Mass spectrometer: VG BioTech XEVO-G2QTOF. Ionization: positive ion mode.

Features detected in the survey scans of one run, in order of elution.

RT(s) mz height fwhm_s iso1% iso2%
371 153.124 1.9e2 3 - -
371 148.060 1.4e2 2 - -
371 561.286 1.2e2 1 - -
371 515.222 2.4e2 1 - -
371 616.290 1.2e2 1 - -
371 190.960 1.1e2 1 - -
371 227.164 1.5e2 2 - -
371 89.503 1.1e2 2 - -
371 139.987 2.5e2 3 - -
371 244.188 1.8e2 2 - -
372 532.252 2.7e2 2 - -
372 184.988 2.2e2 3 - -
372 143.038 1.9e2 1 - -
372 628.268 1.2e2 1 - -
372 195.998 1.1e2 2 - -
372 511.195 2.8e2 2 - -
372 169.118 2.0e2 1 - -
372 156.993 1.2e2 3 - -
372 154.991 1.7e2 4 - -
372 199.986 1.5e2 1 - -
372 142.124 1.8e2 2 - -
372 188.958 1.9e2 2 - -
372 171.148 1.8e2 1 - -
372 639.180 1.4e2 4 - -
372 223.990 1.2e2 2 - -
373 102.014 1.2e2 2 - -
373 169.121 2.2e2 1 - -
373 182.981 1.6e2 5 - -
373 112.519 1.1e2 1 - -
373 511.202 2.7e2 3 - -
373 163.037 1.6e2 4 - -
373 139.110 1.6e2 1 - -
373 225.179 1.2e2 3 - -
374 128.108 1.7e2 3 - -
374 1082.606 1.6e2 3 - -
375 169.976 3.4e2 4 - -
375 111.522 2.5e2 2 - -
375 149.930 2.0e2 3 - -
375 133.097 1.2e2 4 - -
375 89.506 1.2e2 4 - -
376 113.015 1.1e2 7 - -
376 130.012 2.9e2 2 - -
376 153.128 2.6e2 6 - -
376 224.164 2.8e2 4 - -
376 130.007 3.2e2 6 - -
377 183.137 1.5e2 1 - -
377 609.178 1.2e2 3 - -
377 102.032 1.2e2 4 - -
377 171.991 1.6e2 2 - -
377 197.155 1.1e2 2 - -
377 184.985 2.6e2 3 - -
377 139.986 2.0e2 2 - -
377 143.037 1.9e2 2 - -
377 601.315 1.3e2 1 - -
377 89.506 1.1e2 3 - -
377 169.979 2.7e2 5 - -
377 111.519 2.5e2 2 - -
377 143.041 2.5e2 2 - -
377 186.981 1.2e2 3 - -
378 102.012 1.7e2 5 - -
378 209.153 1.4e2 3 - -
378 295.225 2.0e2 2 - -
378 708.390 3.1e2 2 - -
378 601.297 2.1e2 2 46 -
378 90.507 2.4e2 3 - -
379 423.301 1.5e2 4 - -
379 441.302 1.3e2 2 - -
379 279.093 1.1e2 1 - -
379 128.948 2.2e2 2 - -
379 130.048 1.4e2 2 - -
379 139.989 2.4e2 3 - -
380 130.969 2.2e2 3 - -
380 609.165 1.5e2 2 - -
380 223.170 1.4e2 2 - -
380 545.221 2.5e2 2 - -
380 441.307 1.4e2 2 - -
380 709.382 2.5e2 1 - -
380 147.930 2.4e2 4 - -
380 573.251 2.0e2 2 - -
380 424.300 1.2e2 2 - -
380 523.200 2.5e2 2 - -
380 169.972 1.5e2 2 - -
380 526.216 1.2e2 2 - -
381 572.259 2.6e2 2 - -
381 128.953 1.9e2 4 - -
381 156.992 1.7e2 1 - -
381 277.220 1.3e2 3 - -
381 149.930 1.4e2 2 - -
381 102.034 1.4e2 1 - -
381 154.990 1.4e2 4 - -
381 1082.481 1.3e2 4 - -
382 90.502 1.7e2 2 - -
382 523.210 1.5e2 2 - -
382 163.039 1.8e2 2 - -
382 139.988 1.9e2 1 - -
382 143.038 1.6e2 3 - -
383 169.122 2.1e2 2 - -
383 171.152 1.2e2 4 - -
383 102.012 1.2e2 1 - -
383 153.131 1.8e2 2 - -
